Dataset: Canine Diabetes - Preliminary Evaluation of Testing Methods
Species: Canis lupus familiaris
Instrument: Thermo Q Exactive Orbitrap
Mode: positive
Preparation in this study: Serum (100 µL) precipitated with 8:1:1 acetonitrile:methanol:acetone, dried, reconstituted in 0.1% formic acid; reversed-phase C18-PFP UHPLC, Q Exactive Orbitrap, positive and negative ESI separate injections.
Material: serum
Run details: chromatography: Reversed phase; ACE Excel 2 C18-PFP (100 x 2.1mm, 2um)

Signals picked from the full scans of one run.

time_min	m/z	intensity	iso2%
4.17	172.0964	3.2e5	-
4.17	190.1069	2.1e5	-
4.22	151.0962	4.0e5	-
4.22	196.1539	1.7e5	-
4.23	173.0781	8.7e5	-
4.24	155.0812	5.1e5	-
4.59	152.9971	2.4e5	-
4.66	116.9661	5.7e5	-
4.66	134.9866	2.6e5	-
4.67	125.0024	2.9e5	-
4.67	115.0391	2.5e5	-
4.67	151.0612	3.4e5	-
4.67	173.0431	3.0e5	-
4.68	130.9651	9.6e5	-
4.68	166.9860	3.1e5	-
4.68	85.0284	2.5e5	-
4.68	164.9478	2.2e5	-
4.70	226.1044	2.1e5	-
4.70	206.1275	1.9e5	-
4.75	97.0076	1.7e5	-
4.82	144.0653	2.8e5	-
4.88	153.0656	1.7e5	-
4.95	79.5195	1.6e5	-
4.97	122.0575	1.0e6	-
5.23	99.0032	3.7e5	-
5.24	83.0216	4.3e5	-
5.25	162.1121	2.4e5	-
5.28	126.9980	4.5e5	-
5.28	105.0032	3.0e5	-
5.34	159.0286	1.6e5	-
5.48	156.0419	1.7e5	-
5.59	128.0191	4.9e5	-
5.59	244.0608	1.8e5	-
5.59	151.0299	1.8e5	-
5.59	130.0498	3.9e5	-
5.59	160.0351	2.4e5	-
5.60	222.0790	1.2e6	5
5.62	152.0704	4.3e5	-
5.64	136.0613	5.9e5	-
5.65	140.0680	1.2e6	-
5.65	290.0853	7.5e5	-
5.68	83.0216	2.3e5	-
5.73	117.5361	2.6e5	-
5.74	120.0387	2.8e5	-
5.74	129.0440	3.1e5	-
5.77	148.0182	1.9e5	-
5.78	122.0191	5.5e5	-
5.82	151.0298	3.1e5	-
5.83	130.0498	4.2e5	-
5.83	160.0351	3.3e5	-
5.83	244.0608	2.6e5	-
5.86	150.0139	6.0e5	-
5.86	247.1283	2.6e5	-
5.87	120.0235	4.1e5	-
5.90	128.6409	2.0e5	-
5.91	431.3868	6.3e5	32
5.91	157.1697	6.2e5	-
5.91	140.1431	2.7e5	-
5.92	171.1125	2.1e5	-
5.94	129.0440	4.1e5	-
5.95	180.9894	1.8e5	-
5.96	130.0079	3.1e5	-
5.97	189.1230	2.1e5	-
6.01	174.1234	1.3e6	-
6.09	90.0551	4.0e5	-
6.09	138.0427	3.4e5	-
6.09	146.1503	1.7e5	-
6.09	559.1500	5.9e5	6
6.09	174.5341	5.8e5	-
6.09	163.0261	3.7e5	-
6.09	328.1242	3.5e5	-
6.09	332.2485	2.4e5	-
6.09	537.1679	2.3e5	-
6.09	408.1474	2.3e5	-
6.09	353.0393	2.0e5	-
6.09	314.1449	2.0e5	-
6.09	133.0494	1.8e5	-
6.09	307.0430	1.7e5	-
6.10	140.0815	5.5e5	-
6.10	157.0832	4.2e5	-
6.13	256.0970	3.5e5	-
6.13	210.0790	1.9e5	-
6.16	70.0125	1.2e6	-
6.17	153.0656	2.3e5	-
6.17	99.0139	2.2e5	-
6.18	144.1018	2.0e5	-
6.19	101.0709	1.8e5	-
6.19	122.5470	1.7e5	-
6.19	171.1124	4.8e5	-
6.19	125.0596	2.0e5	-
6.19	217.1904	1.9e5	-
6.20	124.0869	1.7e5	-
6.21	241.1540	9.3e5	-
6.21	82.5371	6.3e5	-
6.21	89.5067	4.1e5	-
6.22	82.0222	1.8e5	-
6.22	158.0026	6.1e5	-
6.22	156.1376	4.0e5	-
6.22	131.0813	2.4e5	-
6.23	158.0267	3.0e5	-
6.23	125.0974	1.6e5	-
6.23	89.5067	5.2e5	-
6.24	171.1023	1.1e6	-
6.24	322.0542	3.1e5	-
6.24	266.0100	1.8e5	-
6.24	165.8603	4.2e5	-
6.24	107.0488	8.4e5	-
6.24	104.0616	2.7e5	-
6.24	79.0539	2.6e5	-
6.24	167.1427	1.7e5	-
6.25	77.0382	6.2e5	-
6.25	151.0348	3.1e5	-
6.25	121.0772	2.1e5	-
6.25	369.1105	1.8e5	-
6.25	194.0883	1.8e5	-
6.25	118.0648	1.7e5	-
6.25	148.0755	1.6e5	-
6.25	155.0797	1.5e5	-
6.25	250.0379	8.5e5	-
6.25	91.0535	5.2e5	-
6.25	82.0221	2.9e5	-
6.25	97.5144	2.8e5	-
6.25	190.0853	1.9e5	-
6.25	166.3089	4.0e5	-
6.25	210.0504	3.2e5	-
6.26	186.9559	3.1e5	-
6.26	77.9985	1.6e5	-
6.26	100.5100	2.0e5	-
6.27	102.1276	6.9e5	-
6.27	102.0547	1.6e5	-
6.27	132.0034	3.1e5	-
6.28	100.0327	5.5e5	-
6.28	118.1225	4.9e5	-
6.28	172.9561	2.3e5	-
6.28	101.5276	2.1e5	-
6.31	271.0918	2.3e5	-
6.31	293.0737	1.6e5	-
6.35	169.0968	7.9e5	-
6.35	162.9977	4.3e5	-
6.35	176.9716	1.7e5	-
6.35	533.1597	4.5e5	-
6.35	395.1529	3.1e5	-
6.35	141.0532	3.0e5	-
6.35	257.0992	2.8e5	-
6.35	302.0977	2.1e5	-
6.35	186.0506	1.6e5	-
6.37	161.0918	1.9e5	-
6.38	195.0648	4.3e5	-
6.39	211.1072	2.2e5	-
6.41	222.0789	1.6e5	-
6.42	216.1225	1.8e5	-
6.45	146.1173	1.2e6	-
6.46	185.6264	2.5e5	-
6.46	123.0803	3.4e5	-
6.47	77.9986	1.5e5	-
6.48	180.1015	3.1e5	-
6.48	135.1013	1.5e5	-
6.48	136.0755	8.8e5	-
6.48	231.0734	3.0e5	-
6.48	163.0863	2.7e5	-
6.48	120.0439	2.3e5	-
6.48	94.0650	2.2e5	-
6.48	115.0389	1.7e5	-
6.49	146.0597	1.9e5	-
6.50	202.1434	5.0e5	-
6.51	254.1604	1.8e5	-
6.51	271.0894	1.6e5	-
6.53	157.0833	1.2e6	-
6.53	140.1068	1.9e5	-
6.54	143.0394	4.4e5	-
6.54	228.1202	1.6e5	-
6.54	99.0138	2.9e5	-
6.55	90.0552	2.1e5	-
6.56	90.9766	2.3e5	-
6.57	208.0998	1.7e5	-
6.58	82.5371	6.5e5	-
6.59	115.0753	2.0e5	-
6.59	245.0949	2.0e5	-
6.60	267.0767	2.5e5	-
6.61	282.1178	2.1e5	-
6.62	287.0731	4.6e5	-
6.62	125.1072	2.0e5	19
6.62	203.1386	1.8e5	-
6.62	150.0491	9.5e5	-
6.62	144.1017	6.9e5	-
6.62	242.0993	6.2e5	-
6.62	170.5623	6.0e5	-
6.62	119.0491	2.7e5	-
6.62	99.0804	2.0e5	-
6.62	77.9986	1.6e5	-
6.63	159.0544	4.9e5	-
6.63	128.0543	1.8e5	-
6.63	158.0809	1.3e6	-
6.63	210.1118	2.0e5	-
6.63	180.0628	2.0e5	-
6.64	134.0446	2.4e5	-
6.65	240.1799	1.0e6	-
6.65	212.1488	4.8e5	-
6.65	219.7115	1.2e6	-
6.66	221.0915	7.3e5	-
